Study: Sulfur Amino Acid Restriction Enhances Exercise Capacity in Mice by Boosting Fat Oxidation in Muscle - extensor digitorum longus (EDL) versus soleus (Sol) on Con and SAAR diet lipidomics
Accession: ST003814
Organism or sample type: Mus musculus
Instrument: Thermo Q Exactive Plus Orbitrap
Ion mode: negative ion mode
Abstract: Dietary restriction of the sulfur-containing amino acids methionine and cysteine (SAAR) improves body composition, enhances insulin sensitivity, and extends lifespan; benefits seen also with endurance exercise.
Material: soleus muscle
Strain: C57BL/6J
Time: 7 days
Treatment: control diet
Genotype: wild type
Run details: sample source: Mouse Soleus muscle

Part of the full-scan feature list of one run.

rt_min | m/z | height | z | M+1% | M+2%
12.98 | 476.338 | 3.4e4 | - | - | -
12.98 | 662.970 | 3.0e4 | - | - | -
12.98 | 323.190 | 2.3e4 | - | - | -
13.01 | 411.348 | 8.0e4 | - | - | -
13.01 | 495.304 | 7.9e4 | - | - | -
13.01 | 914.468 | 3.7e4 | - | - | -
13.01 | 892.489 | 3.4e4 | - | - | -
13.01 | 421.204 | 3.3e4 | - | - | -
13.01 | 967.761 | 2.9e4 | - | - | -
13.01 | 782.589 | 2.4e4 | - | - | -
13.03 | 856.511 | 1.7e5 | 1 | 60 | -
13.03 | 786.530 | 1.5e5 | 1 | 56 | -
13.03 | 844.550 | 1.1e5 | 1 | 61 | -
13.03 | 938.513 | 7.4e4 | 1 | 43 | -
13.03 | 766.614 | 4.6e4 | - | - | -
13.03 | 283.119 | 3.5e4 | - | - | -
13.03 | 758.946 | 3.0e4 | - | - | -
13.03 | 761.914 | 2.9e4 | - | - | -
13.03 | 343.140 | 2.5e4 | - | - | -
13.03 | 705.961 | 2.4e4 | - | - | -
13.03 | 507.354 | 2.2e4 | - | - | -
13.03 | 331.176 | 2.2e4 | - | - | -
13.03 | 623.569 | 2.2e4 | - | - | -
13.03 | 697.637 | 2.0e4 | - | - | -
13.06 | 690.962 | 7.4e4 | - | - | -
13.06 | 689.966 | 4.7e4 | - | - | -
13.06 | 283.109 | 4.2e4 | - | - | -
13.06 | 706.958 | 4.0e4 | - | - | -
13.06 | 255.100 | 3.4e4 | - | - | -
13.06 | 522.322 | 3.2e4 | - | - | -
13.06 | 490.302 | 3.2e4 | - | - | -
13.06 | 381.337 | 2.8e4 | - | - | -
13.06 | 681.981 | 2.7e4 | - | - | -
13.08 | 776.545 | 9.0e4 | 1 | 56 | -
13.08 | 734.310 | 8.8e4 | - | - | -
13.08 | 733.566 | 5.3e4 | - | - | -
13.08 | 961.800 | 4.1e4 | - | - | -
13.08 | 259.082 | 3.6e4 | - | - | -
13.08 | 369.338 | 3.0e4 | - | - | -
13.08 | 468.305 | 3.0e4 | - | - | -
13.08 | 806.533 | 2.9e4 | - | - | -
13.08 | 439.379 | 2.8e4 | - | - | -
13.08 | 465.431 | 2.6e4 | - | - | -
13.08 | 892.610 | 2.4e4 | - | - | -
13.10 | 821.632 | 1.2e5 | 1 | 47 | -
13.10 | 919.880 | 9.3e4 | 1 | 69 | -
13.10 | 947.912 | 9.0e4 | 1 | 72 | -
13.10 | 625.427 | 8.4e4 | 1 | 51 | -
13.10 | 901.541 | 6.8e4 | 1 | 72 | -
13.10 | 521.384 | 5.7e4 | - | - | -
13.10 | 537.380 | 4.3e4 | - | - | -
13.10 | 770.643 | 4.0e4 | - | - | -
13.10 | 819.650 | 3.9e4 | - | - | -
13.10 | 333.156 | 3.2e4 | - | - | -
13.10 | 267.124 | 3.1e4 | - | - | -
13.10 | 301.202 | 3.0e4 | - | - | -
13.13 | 796.594 | 1.1e5 | - | - | -
13.13 | 989.833 | 8.0e4 | - | - | -
13.13 | 929.794 | 8.0e4 | - | - | -
13.13 | 753.674 | 7.5e4 | - | - | -
13.13 | 975.816 | 7.3e4 | 1 | 68 | -
13.13 | 760.922 | 6.6e4 | - | - | -
13.13 | 461.364 | 6.4e4 | - | - | -
13.13 | 283.155 | 4.2e4 | - | - | -
13.13 | 313.130 | 2.9e4 | - | - | -
13.15 | 838.516 | 1.8e5 | 1 | 55 | 47
13.15 | 932.600 | 9.8e4 | - | - | -
13.15 | 808.491 | 4.7e4 | - | - | -
13.15 | 202.903 | 4.3e4 | - | - | -
13.15 | 489.249 | 3.6e4 | - | - | -
13.15 | 607.566 | 3.5e4 | - | - | -
13.15 | 417.322 | 3.4e4 | - | - | -
13.17 | 298.943 | 1.1e5 | - | - | -
13.17 | 827.544 | 8.6e4 | - | - | -
13.17 | 801.636 | 8.0e4 | - | - | -
13.17 | 353.342 | 6.3e4 | - | - | -
13.17 | 920.517 | 5.7e4 | - | - | -
13.17 | 415.233 | 4.5e4 | - | - | -
13.17 | 813.674 | 4.4e4 | - | - | -
13.17 | 813.636 | 4.1e4 | - | - | -
13.17 | 646.953 | 4.0e4 | - | - | -
13.20 | 790.612 | 1.4e5 | - | - | -
13.20 | 896.561 | 1.2e5 | 1 | 53 | -
13.20 | 977.795 | 1.2e5 | 1 | 78 | -
13.20 | 771.624 | 9.7e4 | - | - | -
13.20 | 826.537 | 9.6e4 | - | - | -
13.20 | 975.945 | 9.4e4 | 1 | 45 | -
13.20 | 787.621 | 8.6e4 | - | - | -
13.20 | 849.637 | 6.4e4 | - | - | -
13.20 | 801.671 | 6.1e4 | - | - | -
13.20 | 865.671 | 5.9e4 | - | - | -
13.20 | 993.789 | 5.8e4 | 1 | 98 | -
13.20 | 777.589 | 5.6e4 | - | - | -
13.20 | 829.667 | 5.2e4 | - | - | -
13.20 | 719.980 | 4.7e4 | - | - | -
13.20 | 817.663 | 4.6e4 | - | - | -
13.22 | 742.965 | 1.9e5 | - | - | -
13.22 | 833.552 | 1.4e5 | - | - | -
13.22 | 805.644 | 1.3e5 | 1 | 40 | -
13.22 | 807.628 | 1.2e5 | 1 | 66 | 19
13.22 | 818.610 | 1.2e5 | 1 | 51 | -
13.22 | 786.639 | 9.4e4 | - | - | -
13.22 | 821.644 | 8.3e4 | - | - | -
13.22 | 788.623 | 7.1e4 | - | - | -
13.22 | 861.489 | 6.9e4 | - | - | -
13.22 | 801.546 | 6.3e4 | - | - | -
13.22 | 965.865 | 6.1e4 | - | - | -
13.22 | 253.144 | 5.8e4 | - | - | -
13.22 | 790.517 | 5.4e4 | - | - | -
13.22 | 801.591 | 5.1e4 | - | - | -
13.22 | 439.379 | 4.4e4 | - | - | -
13.22 | 679.561 | 2.7e4 | - | - | -
13.24 | 747.260 | 1.8e5 | - | - | -
13.24 | 846.449 | 7.1e4 | - | - | -
13.24 | 819.509 | 6.6e4 | 1 | 57 | -
13.24 | 789.612 | 6.3e4 | - | - | -
13.24 | 407.282 | 5.2e4 | - | - | -
13.24 | 802.636 | 4.6e4 | - | - | -
13.24 | 711.009 | 4.1e4 | - | - | -
13.24 | 687.573 | 2.2e4 | - | - | -
13.29 | 740.501 | 1.4e5 | - | - | -
13.29 | 928.552 | 7.5e4 | - | - | -
13.29 | 277.181 | 4.4e4 | - | - | -
13.29 | 343.140 | 3.5e4 | - | - | -
13.31 | 744.291 | 1.4e5 | 1 | 56 | -
13.31 | 579.535 | 1.3e5 | - | - | -
13.31 | 479.374 | 6.5e4 | - | - | -
13.31 | 822.505 | 4.8e4 | - | - | -
13.31 | 748.272 | 4.6e4 | - | - | -
13.33 | 790.516 | 6.7e4 | - | - | -
13.33 | 720.214 | 6.0e4 | - | - | -
13.33 | 742.499 | 5.8e4 | - | - | -
13.33 | 968.579 | 5.2e4 | - | - | -
13.33 | 263.852 | 3.5e4 | - | - | -
13.36 | 670.574 | 1.8e5 | - | - | -
13.36 | 643.556 | 1.5e5 | 1 | 39 | 40
13.36 | 812.543 | 1.5e5 | - | - | -
13.36 | 994.579 | 7.2e4 | - | - | -
13.36 | 824.545 | 5.9e4 | - | - | -
13.36 | 297.134 | 3.8e4 | - | - | -
13.36 | 938.511 | 2.9e4 | - | - | -
13.38 | 712.493 | 1.9e5 | 1 | 40 | -
13.38 | 920.561 | 1.6e5 | 1 | 53 | -
13.38 | 842.497 | 1.3e5 | - | - | -
13.38 | 932.563 | 7.4e4 | - | - | -
13.38 | 924.492 | 4.3e4 | - | - | -
13.38 | 423.222 | 2.8e4 | - | - | -
13.41 | 297.047 | 7.9e4 | - | - | -
13.41 | 749.533 | 7.7e4 | 1 | 65 | -
13.41 | 225.025 | 4.2e4 | - | - | -
13.41 | 259.155 | 4.2e4 | - | - | -
13.41 | 301.166 | 3.9e4 | - | - | -
13.41 | 646.953 | 3.3e4 | - | - | -
13.41 | 297.170 | 3.0e4 | - | - | -
13.43 | 946.534 | 1.9e5 | 1 | 56 | 55
13.43 | 826.560 | 1.4e5 | 1 | 40 | -
13.43 | 313.078 | 1.0e5 | - | - | -
13.43 | 887.736 | 7.7e4 | - | - | -
13.43 | 973.550 | 7.6e4 | - | - | -
13.43 | 619.567 | 7.2e4 | - | - | -
13.43 | 224.027 | 5.9e4 | - | - | -
13.43 | 539.479 | 5.3e4 | - | - | -
13.43 | 612.521 | 4.5e4 | - | - | -
13.45 | 874.563 | 1.7e5 | - | - | -
13.45 | 239.060 | 1.3e5 | - | - | -
13.45 | 265.947 | 6.1e4 | - | - | -
13.45 | 821.607 | 4.9e4 | - | - | -
13.45 | 255.364 | 4.6e4 | - | - | -
13.45 | 922.489 | 4.5e4 | - | - | -
13.45 | 701.585 | 4.1e4 | - | - | -
13.45 | 711.009 | 3.9e4 | - | - | -
13.45 | 389.182 | 3.8e4 | - | - | -
13.45 | 257.984 | 3.6e4 | - | - | -
13.45 | 688.966 | 3.5e4 | - | - | -
13.45 | 338.240 | 3.4e4 | - | - | -
13.48 | 781.587 | 6.4e4 | - | - | -
13.48 | 229.969 | 5.1e4 | - | - | -
13.48 | 724.621 | 4.9e4 | - | - | -
13.48 | 841.535 | 4.1e4 | - | - | -
13.48 | 691.962 | 3.5e4 | - | - | -
13.48 | 421.203 | 3.5e4 | - | - | -
13.48 | 794.631 | 3.4e4 | - | - | -
13.48 | 815.604 | 3.4e4 | - | - | -
13.48 | 245.984 | 3.3e4 | - | - | -
13.48 | 371.171 | 3.2e4 | - | - | -
13.50 | 922.578 | 1.6e5 | 1 | 68 | -
13.50 | 769.646 | 9.3e4 | - | - | -
13.50 | 305.179 | 6.2e4 | - | - | -
13.50 | 311.223 | 4.8e4 | - | - | -
13.50 | 461.312 | 4.4e4 | - | - | -
13.50 | 313.129 | 4.2e4 | - | - | -
13.50 | 271.191 | 4.0e4 | - | - | -
13.50 | 403.197 | 3.9e4 | - | - | -
13.50 | 713.634 | 3.5e4 | - | - | -
13.52 | 682.335 | 1.2e5 | - | - | -
13.52 | 816.530 | 1.1e5 | 1 | 46 | -
13.52 | 744.263 | 6.0e4 | - | - | -
13.52 | 295.155 | 5.1e4 | - | - | -
13.52 | 243.087 | 4.9e4 | - | - | -
13.52 | 211.097 | 4.3e4 | - | - | -
